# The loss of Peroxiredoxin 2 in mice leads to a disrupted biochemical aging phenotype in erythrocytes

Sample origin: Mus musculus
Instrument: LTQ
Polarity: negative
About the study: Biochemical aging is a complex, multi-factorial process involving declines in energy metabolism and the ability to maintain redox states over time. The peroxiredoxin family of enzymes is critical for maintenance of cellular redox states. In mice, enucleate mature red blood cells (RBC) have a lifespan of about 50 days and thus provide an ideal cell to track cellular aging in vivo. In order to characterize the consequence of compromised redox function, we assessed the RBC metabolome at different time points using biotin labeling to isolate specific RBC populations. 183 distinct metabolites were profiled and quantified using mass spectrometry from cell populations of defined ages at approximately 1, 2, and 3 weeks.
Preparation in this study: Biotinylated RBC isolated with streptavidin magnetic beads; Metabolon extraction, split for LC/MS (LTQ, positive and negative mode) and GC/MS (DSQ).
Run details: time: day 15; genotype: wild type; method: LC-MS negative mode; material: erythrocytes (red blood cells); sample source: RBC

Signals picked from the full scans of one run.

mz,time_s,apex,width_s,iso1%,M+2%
369.4,347,5.3e3,2,-,-
610.8,347,5.2e3,5,-,-
384.5,347,5.1e3,17,-,-
304.4,347,4.8e3,3,-,-
627.4,348,1.4e4,9,65,-
871.7,348,1.2e4,4,-,-
511.1,348,1.2e4,3,-,-
796.3,348,1.0e4,4,-,-
392.4,348,9.9e3,2,-,-
383.3,348,9.3e3,2,-,-
374.3,348,8.7e3,3,-,-
836.3,348,8.5e3,4,-,-
869.9,348,8.4e3,3,-,-
882.2,348,8.0e3,3,-,-
467.2,348,7.6e3,2,-,-
385.5,348,7.3e3,8,-,-
249.3,348,6.9e3,4,-,-
296.4,348,6.8e3,11,-,-
463.9,348,6.7e3,5,-,-
820.5,348,5.7e3,5,-,-
202.2,348,5.1e3,19,-,-
737.3,348,5.0e3,4,-,-
688.8,348,4.7e3,2,-,-
412.4,348,4.5e3,4,-,-
509.5,348,4.4e3,4,-,-
854.1,348,3.3e3,4,-,-
414.4,348,3.2e3,2,-,-
400.5,348,1.3e4,6,-,-
373.5,348,1.1e4,3,-,-
872.2,348,1.0e4,4,-,-
691.3,348,8.5e3,4,66,-
356.0,348,6.6e3,3,-,-
619.7,348,6.0e3,4,-,-
204.2,348,5.5e3,11,-,-
613.2,348,4.1e3,10,-,-
195.1,348,9.1e3,4,-,-
818.5,348,8.1e3,2,-,-
258.4,348,8.0e3,13,-,-
592.6,348,7.6e3,5,-,-
508.3,348,7.3e3,3,-,-
